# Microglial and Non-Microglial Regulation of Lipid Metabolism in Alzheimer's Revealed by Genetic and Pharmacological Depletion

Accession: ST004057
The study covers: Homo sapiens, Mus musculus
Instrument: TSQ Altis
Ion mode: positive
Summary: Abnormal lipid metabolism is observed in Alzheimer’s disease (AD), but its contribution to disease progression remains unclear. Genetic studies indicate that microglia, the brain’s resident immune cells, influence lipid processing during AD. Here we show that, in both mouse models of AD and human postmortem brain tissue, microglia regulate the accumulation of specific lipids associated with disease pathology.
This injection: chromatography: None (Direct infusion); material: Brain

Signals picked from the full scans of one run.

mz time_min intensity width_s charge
896.8 5.48 5.2e5 7 -
730.6 5.48 4.9e5 9 -
938.1 5.48 4.4e5 28 -
714.5 5.48 4.3e5 43 -
619.0 5.50 5.6e5 32 -
673.2 5.50 5.6e5 30 -
902.7 5.50 5.2e5 18 -
903.6 5.50 5.1e5 21 -
621.2 5.50 5.1e5 279 -
844.8 5.50 4.6e5 7 -
625.4 5.50 4.5e5 18 -
950.7 5.50 4.2e5 16 -
904.5 5.51 5.5e5 78 -
953.7 5.51 5.3e5 15 -
956.6 5.51 4.6e5 18 -
703.4 5.51 4.6e5 63 -
626.2 5.51 4.1e5 10 -
639.0 5.51 4.0e5 10 -
878.2 5.51 4.0e5 3 -
961.4 5.51 4.0e5 18 -
663.1 5.52 5.9e5 10 -
677.2 5.52 4.8e5 9 -
859.7 5.52 4.3e5 7 -
641.2 5.54 6.4e5 7 -
985.3 5.54 4.3e5 23 -
664.8 5.54 4.0e5 6 -
637.3 5.55 7.2e5 25 -
846.5 5.55 7.1e5 59 -
890.1 5.55 4.4e5 11 -
731.1 5.55 4.4e5 12 -
857.7 5.55 4.1e5 14 -
923.2 5.56 4.3e5 15 -
750.1 5.56 4.3e5 10 -
944.6 5.56 4.3e5 39 -
897.8 5.56 4.1e5 5 -
998.3 5.56 4.0e5 18 -
866.4 5.58 5.7e5 54 -
935.4 5.58 4.2e5 285 -
954.2 5.58 4.2e5 12 1
952.2 5.58 3.9e5 8 -
892.9 5.58 3.9e5 11 -
601.6 5.59 6.3e5 4 -
924.4 5.59 5.3e5 50 -
673.9 5.59 4.3e5 15 -
713.2 5.59 4.2e5 16 -
645.1 5.60 5.4e5 12 -
667.0 5.60 5.0e5 12 -
872.5 5.60 4.9e5 64 -
955.4 5.60 4.7e5 40 -
969.5 5.60 4.6e5 30 1
625.0 5.60 4.4e5 14 -
889.1 5.60 4.1e5 12 -
934.0 5.60 3.8e5 9 -
653.1 5.62 5.9e5 21 -
861.5 5.62 5.1e5 41 -
938.5 5.62 5.1e5 65 -
611.1 5.62 5.1e5 22 -
880.6 5.62 5.0e5 16 -
922.5 5.62 4.9e5 53 -
967.4 5.62 4.7e5 29 -
663.8 5.62 4.4e5 13 -
660.3 5.62 4.3e5 6 -
942.0 5.62 4.1e5 14 -
977.3 5.62 4.1e5 16 -
867.3 5.62 3.8e5 6 -
706.3 5.63 5.1e5 31 -
895.4 5.63 4.8e5 27 -
981.5 5.63 4.6e5 19 -
730.2 5.63 4.2e5 22 -
910.9 5.63 4.0e5 13 -
684.1 5.63 3.9e5 19 -
650.5 5.63 3.8e5 18 -
840.3 5.64 8.1e5 15 -
670.0 5.64 5.2e5 10 -
685.4 5.64 5.0e5 288 -
778.8 5.64 4.7e5 6 -
911.6 5.64 4.7e5 40 -
976.7 5.64 4.3e5 286 -
633.4 5.66 5.3e5 33 -
637.0 5.66 5.1e5 11 -
844.9 5.66 4.5e5 4 -
875.0 5.66 4.5e5 27 -
927.8 5.66 4.0e5 18 -
871.8 5.66 3.9e5 5 -
962.4 5.67 6.7e5 39 -
937.5 5.67 4.2e5 24 -
679.3 5.68 8.0e5 61 -
675.5 5.68 6.0e5 42 -
717.4 5.68 5.7e5 72 -
711.0 5.68 5.0e5 12 1
639.1 5.68 4.9e5 8 -
640.8 5.68 4.8e5 6 -
697.5 5.68 4.7e5 9 -
900.7 5.68 4.5e5 28 -
976.3 5.68 4.2e5 30 -
651.7 5.68 4.2e5 6 -
996.4 5.68 4.2e5 10 -
763.7 5.68 4.0e5 7 -
901.6 5.70 4.8e5 302 -
691.0 5.70 4.6e5 6 -
645.6 5.70 4.5e5 18 -
928.3 5.70 4.3e5 13 -
978.6 5.70 4.1e5 38 -
772.5 5.71 6.3e5 36 -
898.2 5.71 5.0e5 11 -
890.6 5.71 4.8e5 11 -
646.4 5.72 6.8e5 11 -
729.5 5.72 5.7e5 26 -
762.2 5.72 5.1e5 21 -
988.7 5.72 4.8e5 14 -
986.6 5.72 4.6e5 32 1
978.3 5.72 4.3e5 22 -
699.6 5.72 4.3e5 14 -
971.7 5.72 4.3e5 10 -
728.6 5.72 4.1e5 30 -
997.2 5.72 4.0e5 8 1
733.3 5.74 4.9e5 46 -
628.4 5.74 4.5e5 41 -
660.5 5.74 4.3e5 31 -
968.7 5.74 4.0e5 15 -
672.8 5.74 3.8e5 8 -
659.5 5.75 5.4e5 21 -
911.3 5.75 4.2e5 37 -
625.3 5.75 4.1e5 6 -
902.4 5.75 4.1e5 34 -
929.9 5.76 6.0e5 8 -
909.6 5.76 4.8e5 10 -
727.7 5.76 4.5e5 10 -
895.0 5.76 4.3e5 10 -
646.0 5.76 4.1e5 19 -
734.4 5.78 8.0e5 66 -
724.4 5.78 7.4e5 356 -
623.3 5.78 5.9e5 47 -
667.4 5.78 5.7e5 29 -
639.4 5.78 5.5e5 296 -
712.8 5.78 5.4e5 18 -
656.6 5.78 4.9e5 59 -
711.9 5.78 4.3e5 4 -
715.6 5.78 4.2e5 20 -
928.7 5.78 4.0e5 5 -
621.8 5.78 3.9e5 7 -
776.5 5.79 1.1e6 71 -
699.2 5.79 5.6e5 19 -
749.1 5.79 5.0e5 21 -
893.8 5.79 4.6e5 16 -
886.0 5.79 4.4e5 23 -
878.8 5.79 4.4e5 13 -
744.5 5.79 4.2e5 5 -
969.1 5.79 4.0e5 6 -
986.0 5.79 3.9e5 29 -
979.1 5.79 3.9e5 7 -
617.2 5.80 5.9e5 18 -
606.3 5.80 5.1e5 72 -
687.1 5.80 4.7e5 12 -
634.5 5.80 4.2e5 294 -
662.0 5.80 3.9e5 10 -
643.5 5.82 4.9e5 29 -
940.4 5.82 4.4e5 51 -
645.2 5.82 4.3e5 14 -
870.2 5.82 4.3e5 6 1
967.4 5.82 4.1e5 22 -
906.5 5.83 6.4e5 26 -
990.4 5.83 5.4e5 51 -
962.0 5.83 4.5e5 8 -
989.6 5.83 4.1e5 35 -
995.5 5.83 4.1e5 21 -
992.9 5.83 4.0e5 12 -
923.9 5.83 3.9e5 15 -
725.1 5.85 5.2e5 5 -
675.1 5.85 5.0e5 30 -
616.8 5.85 4.7e5 17 -
715.2 5.85 4.2e5 19 -
731.9 5.85 4.0e5 10 -
647.0 5.86 6.7e5 10 -
858.2 5.86 4.6e5 36 -
671.6 5.86 4.3e5 7 -
979.5 5.86 4.3e5 41 -
772.5 5.87 6.8e5 7 -
928.7 5.87 4.4e5 35 -
963.4 5.87 4.4e5 42 1
993.6 5.87 4.3e5 7 -
610.4 5.87 4.3e5 36 -
964.5 5.87 4.1e5 56 -
955.7 5.87 3.8e5 6 -
847.6 5.89 6.2e5 21 -
898.6 5.89 5.1e5 36 -
716.0 5.89 4.9e5 8 -
683.3 5.89 4.4e5 11 -
914.5 5.89 4.4e5 21 -
689.2 5.89 4.3e5 14 -
933.1 5.89 4.3e5 10 -
635.0 5.90 5.9e5 18 -
941.5 5.90 5.3e5 59 -
950.3 5.90 4.8e5 30 -
623.7 5.90 4.8e5 35 -
968.0 5.90 4.4e5 11 -
998.5 5.90 4.4e5 16 1
603.7 5.91 5.3e5 4 -
944.8 5.91 4.2e5 8 -
943.0 5.91 4.1e5 20 -
